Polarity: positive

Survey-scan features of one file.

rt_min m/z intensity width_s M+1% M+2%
17.70 1008.796 3.1e1 6 - -
17.70 510.496 3.0e1 3 - -
17.70 413.270 2.8e1 5 - -
17.70 730.726 2.7e1 3 - -
17.70 977.785 2.4e1 8 - -
17.70 1347.723 2.1e1 5 - -
17.70 780.880 2.0e1 5 - -
17.71 1314.751 4.8e1 10 - -
17.71 1221.765 4.2e1 6 - -
17.71 1013.827 4.0e1 8 - -
17.71 605.587 3.6e1 4 - -
17.71 714.682 3.4e1 11 - -
17.71 553.546 3.4e1 8 - -
17.71 581.581 3.4e1 6 - -
17.71 614.559 3.2e1 5 - -
17.71 1113.752 2.5e1 6 - -
17.71 294.945 2.3e1 4 - -
17.71 498.505 2.3e1 6 - -
17.71 197.975 2.0e1 8 - -
17.71 1111.779 1.9e1 4 - -
17.71 840.847 1.7e1 5 - -
17.72 637.656 3.6e1 5 - -
17.72 621.606 3.5e1 3 - -
17.72 1149.812 3.3e1 7 - -
17.72 675.656 3.2e1 5 - -
17.72 242.924 3.0e1 7 - -
17.72 706.715 2.8e1 3 - -
17.72 1518.730 2.5e1 6 - -
17.72 1550.656 2.0e1 6 - -
17.72 660.641 5.3e1 5 - -
17.72 692.701 4.1e1 8 - -
17.72 702.680 3.6e1 4 - -
17.72 628.580 3.4e1 7 - -
17.72 1149.787 3.4e1 7 - -
17.72 591.562 3.4e1 6 - -
17.72 656.615 3.1e1 11 - -
17.72 647.627 3.0e1 4 - -
17.72 940.784 2.4e1 4 - -
17.72 597.618 2.2e1 4 - -
17.72 1179.811 2.0e1 4 - -
17.72 712.892 1.9e1 5 - -
17.72 1228.729 1.8e1 8 - -
17.72 494.464 1.7e1 5 - -
17.72 1160.754 1.5e1 5 - -
17.73 630.593 4.8e1 8 - -
17.73 1142.736 4.2e1 8 - -
17.73 720.743 2.9e1 5 - -
17.73 909.792 2.7e1 4 - -
17.73 589.548 2.7e1 3 - -
17.73 561.500 2.5e1 5 - -
17.73 640.669 2.0e1 6 - -
17.73 718.852 1.8e1 7 - -
17.73 948.816 1.4e1 4 - -
17.73 557.480 1.3e1 4 - -
17.74 664.681 5.2e1 4 - -
17.74 401.938 5.1e1 11 - -
17.74 582.599 4.8e1 5 - -
17.74 560.522 3.6e1 9 - -
17.74 572.522 2.9e1 5 - -
17.74 1421.778 2.7e1 3 - -
17.74 539.536 2.4e1 6 - -
17.74 701.657 2.1e1 6 - -
17.74 582.855 1.8e1 5 - -
17.74 528.542 1.4e1 5 - -
17.75 576.542 5.0e1 6 - -
17.75 637.645 3.9e1 6 - -
17.75 595.597 3.8e1 7 - -
17.75 642.592 3.6e1 4 - -
17.75 666.826 3.4e1 5 - -
17.75 654.591 3.0e1 3 - -
17.75 629.569 2.7e1 6 - -
17.75 294.939 2.6e1 4 - -
17.75 839.857 2.3e1 4 - -
17.76 658.633 4.1e1 4 - -
17.76 704.708 3.4e1 4 - -
17.76 1045.773 2.4e1 7 - -
17.76 626.671 2.1e1 3 - -
17.76 496.491 2.0e1 8 - -
17.76 961.813 1.4e1 5 - -
17.77 524.515 4.4e1 10 - -
17.77 666.691 4.3e1 7 - -
17.77 609.610 4.1e1 11 - -
17.77 546.503 3.3e1 6 - -
17.77 721.575 3.2e1 6 - -
17.77 700.682 2.9e1 6 - -
17.77 599.527 2.8e1 4 - -
17.77 626.556 2.6e1 6 - -
17.77 573.514 2.5e1 4 - -
17.77 598.530 2.3e1 8 - -
17.77 822.978 1.7e1 3 - -
17.78 536.523 4.9e1 9 - -
17.78 644.617 4.7e1 3 - -
17.78 614.565 4.3e1 4 - -
17.78 622.443 2.7e1 6 - -
17.78 530.842 2.6e1 5 - -
17.78 645.609 2.5e1 3 - -
17.78 326.881 1.7e1 4 - -
17.78 621.617 4.2e1 4 - -
17.78 651.653 3.5e1 3 - -
17.78 617.569 3.4e1 7 - -
17.78 494.474 2.6e1 8 - -
17.78 542.566 2.1e1 3 - -
17.79 649.652 4.2e1 3 - -
17.79 215.126 3.1e1 7 - -
17.79 684.642 2.7e1 5 - -
17.80 710.675 2.0e1 5 - -
17.80 671.635 1.9e1 6 - -
17.82 487.828 2.9e1 4 - -
17.82 114.014 2.7e1 3 - -
17.83 259.888 5.2e1 3 - -
17.83 137.968 4.6e1 5 - -
17.83 588.655 1.9e1 6 - -
17.86 163.993 2.5e1 8 - -
17.86 426.763 2.5e1 4 - -
17.86 325.829 2.4e1 3 - -
17.86 195.991 1.1e1 6 - -
17.87 396.741 4.5e1 4 - -
17.87 520.710 2.7e1 5 - -
17.87 166.986 2.1e1 3 - -
17.87 212.886 2.0e1 5 - -
17.87 127.973 2.0e1 4 - -
17.87 395.783 1.9e1 5 - -
17.88 458.747 4.4e1 5 - -
17.88 342.816 3.3e1 6 - -
17.88 546.650 2.6e1 5 - -
17.88 525.683 2.4e1 4 53 -
17.88 139.470 2.1e1 4 - -
17.89 272.881 3.6e1 4 - -
17.89 513.674 1.9e1 2 - -
17.89 138.974 1.8e1 3 - -
17.89 425.759 5.2e1 4 - -
17.89 131.932 4.9e1 4 - -
17.89 174.958 3.1e1 3 - -
17.89 217.864 3.0e1 5 - -
17.89 133.931 2.1e1 3 - -
17.89 211.892 1.7e1 4 - -
17.89 375.789 1.5e1 3 - -
17.90 214.893 2.4e1 5 - -
17.90 129.955 2.1e1 5 - -
17.90 124.957 1.9e1 7 - -
17.90 140.995 1.7e1 4 - -
17.91 199.983 5.1e1 4 - -
17.91 126.966 3.8e1 7 - -
17.91 420.791 3.8e1 6 - -
17.91 434.721 1.9e1 4 - -
17.91 160.965 1.5e1 5 - -
17.92 271.894 2.5e1 4 - -
17.92 131.973 2.0e1 10 - -
17.92 187.959 1.4e1 9 - -
17.93 112.960 4.4e1 7 - -
17.93 110.519 3.1e1 12 - -
17.93 408.786 2.8e1 7 - -
17.93 256.893 2.6e1 3 - -
17.94 142.964 5.3e1 7 - -
17.94 363.792 1.8e1 4 - -
17.94 109.021 1.7e1 10 - -
17.94 136.458 1.3e1 4 - -
17.94 201.006 1.2e1 4 - -
17.94 438.779 1.1e1 4 - -
17.94 149.954 4.2e1 9 - -
17.94 276.892 1.9e1 7 - -
17.94 263.867 1.7e1 5 - -
17.94 148.470 1.3e1 4 - -
17.95 206.433 1.4e1 5 - -
17.96 405.790 2.7e1 6 - -
17.96 387.820 2.1e1 9 - -
17.96 225.901 1.9e1 9 - -
17.96 451.797 1.3e1 4 - -
17.96 195.922 1.2e1 4 - -
17.96 332.875 1.2e1 4 - -
17.96 449.787 1.2e1 4 - -
17.97 385.825 4.7e1 3 - -
17.97 125.470 2.3e1 10 - -
17.97 127.458 1.7e1 9 - -
17.97 254.916 1.4e1 4 - -
17.97 246.410 1.3e1 3 - -
17.97 167.983 9.6e0 5 - -
17.97 269.901 9.1e0 4 - -
17.98 185.962 4.5e1 6 - -
17.98 350.869 3.0e1 9 - -
17.98 136.463 1.6e1 5 - -
17.98 507.716 1.0e1 4 - -
17.99 236.950 3.3e1 3 - -
18.00 125.968 1.6e1 5 - -
18.00 184.974 3.2e1 5 - -
18.01 386.835 3.7e1 7 - -
18.01 156.965 2.9e1 4 - -
18.01 223.912 2.4e1 7 - -
18.01 350.862 2.4e1 6 - -
18.01 140.958 2.3e1 6 - -
18.01 146.978 2.0e1 4 - -
18.02 455.780 2.7e1 5 - -
18.03 112.957 4.3e1 6 - -
18.03 410.775 3.0e1 12 - -
18.03 127.965 1.5e1 5 - -
18.03 134.477 1.5e1 9 - -
18.03 225.897 1.4e1 4 - -
18.04 503.761 2.2e1 5 - -
18.04 126.961 2.1e1 3 - -
18.04 148.469 1.4e1 5 - -
18.04 194.923 1.4e1 9 - -
18.04 195.926 1.2e1 6 - -
18.04 174.451 1.1e1 5 - -
18.04 144.934 1.1e1 7 - -
18.05 133.972 2.8e1 11 - -
18.05 304.887 2.7e1 10 - -
18.05 307.853 1.5e1 5 - -
18.05 249.385 1.5e1 5 - -
18.05 293.847 4.9e1 5 - -
18.05 131.934 1.5e1 8 - -
18.05 443.761 9.5e0 5 - -
18.06 305.870 4.5e1 12 - -
18.06 275.897 3.2e1 6 - -
18.06 185.919 1.9e1 4 - -
18.07 165.448 4.1e1 19 - -
18.08 165.452 4.2e1 9 - -
18.08 191.928 1.2e1 6 - -
18.09 138.979 1.7e1 4 - -
18.09 174.455 1.3e1 4 - -
18.09 153.003 1.0e1 3 - -
18.09 100.014 1.0e1 9 - -
18.09 144.931 1.0e1 7 - -
18.10 140.994 1.2e1 4 - -
18.10 270.894 9.1e0 3 - -
18.11 303.881 2.7e1 5 - -
18.11 386.827 2.1e1 4 - -
18.11 244.876 1.6e1 3 - -
18.11 318.802 1.4e1 4 - -
18.11 457.764 1.1e1 5 - -
18.11 310.851 4.5e1 20 - -
18.11 490.746 1.5e1 6 - -
18.11 136.463 1.5e1 5 - -
18.12 184.980 2.2e1 4 - -
18.12 117.937 1.9e1 4 - -
18.12 133.974 1.7e1 5 - -
18.12 262.861 1.4e1 5 - -
18.13 223.913 2.2e1 8 - -
18.13 144.937 1.9e1 5 - -
18.14 414.746 4.9e1 14 - -
18.15 527.714 9.1e0 4 - -
18.15 203.399 9.1e0 8 - -
18.15 111.520 9.1e0 5 - -
18.17 311.859 1.1e1 8 - -
18.17 104.961 9.4e0 6 - -
18.19 414.756 3.1e1 4 - -
18.19 410.776 2.4e1 4 - -
18.19 131.972 1.9e1 9 - -
18.19 241.391 1.0e1 6 - -
18.19 509.707 1.0e1 3 - -
18.20 140.998 1.3e1 5 - -
18.20 301.847 1.1e1 5 - -
18.21 294.854 1.4e1 6 - -
18.21 332.876 1.2e1 3 - -
18.22 241.890 2.3e1 4 - -
18.22 184.983 1.9e1 5 - -
18.22 318.792 1.7e1 3 - -
18.23 159.970 4.8e1 9 - -
18.23 256.894 2.2e1 8 - -
18.24 293.842 3.8e1 5 - -
18.24 408.791 2.9e1 4 - -
18.24 244.869 1.3e1 5 - -
18.24 217.856 9.1e0 4 - -
18.26 112.017 1.7e1 7 - -
18.27 111.975 5.3e1 4 - -
18.27 414.745 2.8e1 11 - -
18.27 263.870 3.0e1 10 - -
18.28 262.865 1.5e1 9 - -
18.28 171.993 1.3e1 4 - -
18.28 260.878 1.2e1 4 - -
18.29 363.794 2.3e1 7 - -
18.29 140.963 1.5e1 5 - -
18.30 263.866 3.0e1 11 - -
18.30 276.894 2.2e1 8 - -
18.30 291.863 1.1e1 4 - -
18.31 410.778 1.1e1 4 - -
18.32 111.971 3.9e1 11 - -
18.32 275.884 1.3e1 4 - -
18.32 154.990 3.0e1 4 - -
18.32 275.892 1.8e1 9 - -
18.32 184.990 1.4e1 5 - -
18.32 103.960 9.6e0 4 - -
18.33 107.952 1.1e1 3 - -
18.33 311.849 9.5e0 4 - -
18.34 117.936 2.4e1 11 - -
18.35 310.851 2.3e1 7 - -
18.35 336.859 1.3e1 3 - -
18.35 195.920 1.3e1 7 - -
18.35 217.860 1.2e1 5 - -
18.35 369.762 9.9e0 6 - -
18.38 100.933 1.1e1 5 - -
18.39 145.934 3.9e1 12 - -
18.39 159.966 2.8e1 5 - -
18.40 182.981 3.8e1 3 16 -
18.41 415.744 1.3e1 6 - -
18.42 275.888 1.8e1 7 - -
18.43 110.021 1.1e1 5 - -
18.43 146.942 2.2e1 4 - -
18.43 111.021 1.3e1 4 - -
18.45 246.866 4.1e1 5 - -
18.46 139.967 4.0e1 3 - -
18.46 338.841 3.0e1 5 - -
18.46 363.801 1.4e1 8 - -
18.47 182.979 3.3e1 5 - -
18.47 135.949 1.9e1 6 - -
18.47 111.025 1.3e1 4 - -
18.48 186.956 3.2e1 4 - -
18.49 107.954 1.3e1 5 - -
18.49 100.511 1.2e1 4 - -
18.52 100.935 1.6e1 7 - -
18.53 159.967 2.8e1 7 - -
18.54 139.965 4.2e1 6 - -
18.54 114.967 2.8e1 7 - -
18.54 408.791 1.8e1 7 - -
18.54 310.858 1.4e1 5 - -
18.54 111.029 1.0e1 4 - -
18.54 338.849 2.1e1 4 - -
18.54 275.886 1.2e1 3 - -
18.55 263.872 2.6e1 8 - -
18.55 241.891 1.6e1 7 - -
18.55 234.954 1.1e1 2 - -
18.56 135.945 2.4e1 5 - -
18.56 363.789 1.2e1 4 - -
18.56 276.897 1.1e1 5 - -
18.57 117.936 3.1e1 10 - -
18.58 142.966 3.7e1 6 - -
18.58 235.873 1.5e1 9 - -
18.59 100.932 1.8e1 9 - -
18.59 262.862 1.0e1 5 - -
18.60 310.852 1.3e1 6 - -
18.60 136.952 1.0e1 6 - -
18.63 338.847 1.9e1 13 - -
18.64 135.949 3.0e1 7 - -
18.64 159.964 2.4e1 4 - -
18.65 139.966 3.3e1 16 - -
18.65 100.935 1.5e1 6 - -
18.66 143.963 3.5e1 5 - -
18.67 137.963 1.2e1 4 - -
18.70 241.881 1.7e1 5 - -
18.71 159.970 2.0e1 3 - -
18.72 143.961 5.0e1 51 - -
18.72 114.969 1.8e1 11 - -
18.74 135.949 3.0e1 3 - -
18.74 235.868 1.1e1 2 - -
18.75 186.959 3.0e1 14 - -
18.76 163.943 1.6e1 3 - -
18.77 145.933 4.8e1 16 - -
18.77 263.872 1.6e1 5 - -
18.79 414.745 2.1e1 9 - -
18.80 159.975 1.4e1 5 - -
18.82 142.963 3.1e1 6 - -
18.82 111.027 1.1e1 4 - -
18.82 241.887 1.8e1 8 - -
18.83 182.989 1.4e1 3 - -
18.85 258.887 2.9e1 9 - -
18.86 112.958 1.2e1 11 - -
18.87 163.946 1.5e1 3 - -
18.87 128.951 4.4e1 5 - -
18.87 408.796 1.3e1 5 - -
18.89 159.968 1.5e1 6 - -
18.93 107.953 2.6e1 28 - -
18.93 114.967 1.4e1 4 - -
18.93 246.864 1.2e1 8 - -
18.96 414.743 1.3e1 3 - -
18.97 195.914 1.1e1 6 - -
18.98 159.969 1.3e1 2 - -
18.98 163.943 2.3e1 5 - -
18.99 145.932 4.7e1 14 - -
18.99 154.969 1.0e1 3 - -
19.00 117.936 4.7e1 43 - -
19.00 146.938 3.5e1 4 - -
19.02 142.963 2.6e1 13 - -
19.02 100.934 2.1e1 11 - -
19.05 139.963 2.0e1 3 - -
19.06 193.918 1.0e1 4 - -
19.08 186.956 3.0e1 5 - -
19.08 195.920 1.1e1 6 - -
19.09 163.944 2.0e1 8 - -
19.09 258.891 2.1e1 10 - -
19.10 182.972 1.7e1 5 - -
19.11 262.861 1.4e1 3 - -
19.12 146.942 2.9e1 17 - -
19.14 195.914 1.1e1 5 - -
19.17 263.866 1.8e1 3 - -
19.17 139.961 1.3e1 4 - -
19.18 146.938 3.0e1 8 - -
19.20 145.935 3.8e1 3 - -
19.20 186.957 3.1e1 5 - -
19.22 149.956 1.0e1 6 - -
19.23 163.942 2.2e1 5 - -
19.25 186.961 2.4e1 3 - -
19.30 414.743 1.0e1 5 - -
19.33 263.868 1.3e1 4 - -
19.33 101.968 9.1e0 4 - -
19.34 111.033 9.1e0 8 - -
19.35 145.932 4.1e1 8 - -
19.35 186.961 3.1e1 7 - -
19.36 146.940 2.5e1 3 - -
19.37 163.940 1.7e1 3 - -
19.39 111.970 9.1e0 5 - -
19.42 163.947 1.5e1 4 - -
19.42 263.872 1.2e1 5 - -
19.44 146.943 2.0e1 3 - -
19.46 258.891 1.5e1 4 - -
